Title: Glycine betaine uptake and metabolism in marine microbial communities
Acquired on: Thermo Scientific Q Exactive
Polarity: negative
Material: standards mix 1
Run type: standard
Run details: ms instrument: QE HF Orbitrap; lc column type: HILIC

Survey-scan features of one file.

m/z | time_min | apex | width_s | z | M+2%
130.0402 | 0.39 | 4.2e5 | 4 | - | -
134.0350 | 0.39 | 4.1e5 | 9 | - | -
110.0349 | 0.39 | 4.0e5 | 12 | - | -
138.0663 | 0.39 | 3.3e5 | 10 | - | -
99.0189 | 0.39 | 2.9e5 | 6 | - | -
131.0352 | 0.39 | 2.6e5 | 14 | - | -
111.0189 | 0.39 | 1.9e5 | 8 | - | -
60.9670 | 0.41 | 4.6e5 | 7 | - | -
61.0359 | 0.41 | 2.3e5 | 11 | - | -
61.0270 | 0.42 | 3.7e5 | 17 | - | -
129.0547 | 0.42 | 1.7e5 | 23 | - | -
300.8106 | 0.44 | 1.3e5 | 6 | - | -
161.9129 | 0.44 | 1.0e5 | 24 | - | -
100.0393 | 0.46 | 4.7e5 | 34 | - | -
249.9703 | 0.46 | 2.3e5 | 174 | - | -
128.0343 | 0.46 | 1.6e5 | 13 | - | -
92.0242 | 0.47 | 7.0e5 | 5 | - | -
82.0287 | 0.47 | 5.8e5 | 4 | - | -
121.0509 | 0.47 | 5.1e5 | 10 | - | -
163.0617 | 0.47 | 4.6e5 | 3 | - | -
133.0511 | 0.47 | 4.1e5 | 8 | - | -
159.0668 | 0.47 | 2.6e5 | 4 | - | -
118.0400 | 0.47 | 2.5e5 | 4 | - | -
95.0240 | 0.47 | 2.3e5 | 4 | - | -
97.0396 | 0.47 | 1.7e5 | 9 | - | -
132.0557 | 0.49 | 7.1e5 | 5 | - | -
145.0510 | 0.49 | 4.8e5 | 6 | - | -
143.9147 | 0.49 | 1.8e5 | 16 | - | -
111.0189 | 0.49 | 1.5e5 | 5 | - | -
96.0556 | 0.49 | 1.5e5 | 4 | - | -
74.0235 | 0.50 | 1.3e5 | 15 | - | -
138.0188 | 0.52 | 1.5e5 | 16 | - | -
214.0808 | 0.55 | 3.4e5 | 12 | - | -
129.0911 | 0.57 | 1.8e5 | 7 | - | -
194.9054 | 0.65 | 6.1e5 | 61 | - | -
129.0547 | 0.65 | 1.5e5 | 11 | - | -
148.0508 | 0.65 | 1.5e5 | 5 | - | -
233.1544 | 0.65 | 1.2e5 | 13 | - | -
156.9077 | 0.65 | 1.0e5 | 14 | - | -
281.2486 | 0.65 | 9.4e4 | 12 | - | -
124.0507 | 0.66 | 9.5e4 | 6 | - | -
244.9856 | 0.68 | 1.4e5 | 11 | - | -
61.0173 | 0.69 | 5.2e5 | 5 | - | -
164.0346 | 0.69 | 1.5e5 | 51 | - | -
60.9781 | 0.71 | 2.3e5 | 12 | - | -
61.0099 | 0.71 | 2.0e5 | 9 | - | -
228.1546 | 0.71 | 1.9e5 | 8 | - | -
187.0970 | 0.71 | 1.2e5 | 7 | - | -
117.0910 | 0.71 | 9.9e4 | 8 | - | -
61.0271 | 0.72 | 3.4e5 | 24 | - | -
60.9732 | 0.76 | 2.1e5 | 20 | - | -
239.1401 | 0.76 | 1.4e5 | 14 | - | -
128.0343 | 0.76 | 1.3e5 | 7 | - | -
228.1491 | 0.79 | 1.4e5 | 7 | - | -
281.2489 | 0.80 | 1.1e5 | 10 | - | -
92.0243 | 0.82 | 7.6e5 | 6 | - | -
120.0557 | 0.82 | 4.8e5 | 6 | - | -
105.0447 | 0.82 | 4.6e5 | 10 | - | -
121.0509 | 0.82 | 4.6e5 | 6 | - | -
124.0507 | 0.82 | 4.3e5 | 3 | - | -
171.0669 | 0.82 | 4.3e5 | 7 | - | -
111.0553 | 0.82 | 4.2e5 | 4 | - | -
148.0508 | 0.82 | 3.9e5 | 7 | - | -
133.0510 | 0.82 | 3.6e5 | 7 | - | -
130.0401 | 0.82 | 3.5e5 | 13 | - | -
99.0189 | 0.82 | 3.4e5 | 12 | - | -
134.0351 | 0.82 | 3.1e5 | 15 | - | -
118.0400 | 0.82 | 3.0e5 | 12 | - | -
95.0240 | 0.82 | 2.9e5 | 5 | - | -
131.0353 | 0.82 | 2.8e5 | 10 | - | -
111.0190 | 0.82 | 1.3e5 | 14 | - | -
154.0865 | 0.84 | 1.1e5 | 18 | - | -
61.9981 | 0.85 | 2.1e5 | 9 | - | -
61.0017 | 0.88 | 4.7e5 | 7 | - | -
228.0699 | 0.88 | 1.6e5 | 56 | - | -
89.0233 | 0.88 | 1.1e5 | 11 | - | -
228.1452 | 0.90 | 2.1e5 | 6 | - | -
227.2016 | 0.90 | 1.6e5 | 39 | - | -
140.9647 | 0.93 | 1.2e5 | 4 | - | -
166.9568 | 0.93 | 9.2e4 | 7 | - | -
163.0618 | 0.95 | 2.6e5 | 3 | - | -
60.9672 | 0.96 | 7.0e5 | 9 | - | -
61.0359 | 0.96 | 2.4e5 | 34 | - | -
60.9785 | 0.96 | 1.8e5 | 9 | - | -
228.1401 | 0.99 | 1.8e5 | 6 | - | -
60.9790 | 1.03 | 2.2e5 | 18 | - | -
171.1021 | 1.03 | 1.1e5 | 6 | - | -
280.9833 | 1.04 | 1.2e5 | 15 | - | -
196.9007 | 1.04 | 9.0e4 | 8 | - | -
143.9147 | 1.06 | 2.1e5 | 46 | - | -
60.9805 | 1.06 | 2.0e5 | 8 | - | -
114.0186 | 1.06 | 1.8e5 | 14 | - | -
68.0130 | 1.06 | 1.7e5 | 9 | - | -
132.0557 | 1.07 | 6.7e5 | 6 | - | -
228.1350 | 1.07 | 2.1e5 | 5 | - | -
171.0666 | 1.07 | 1.9e5 | 6 | - | -
180.9886 | 1.07 | 1.2e5 | 9 | - | -
228.1254 | 1.14 | 1.6e5 | 16 | - | -
60.9567 | 1.15 | 3.4e5 | 61 | - | -
136.9475 | 1.18 | 1.4e5 | 14 | - | -
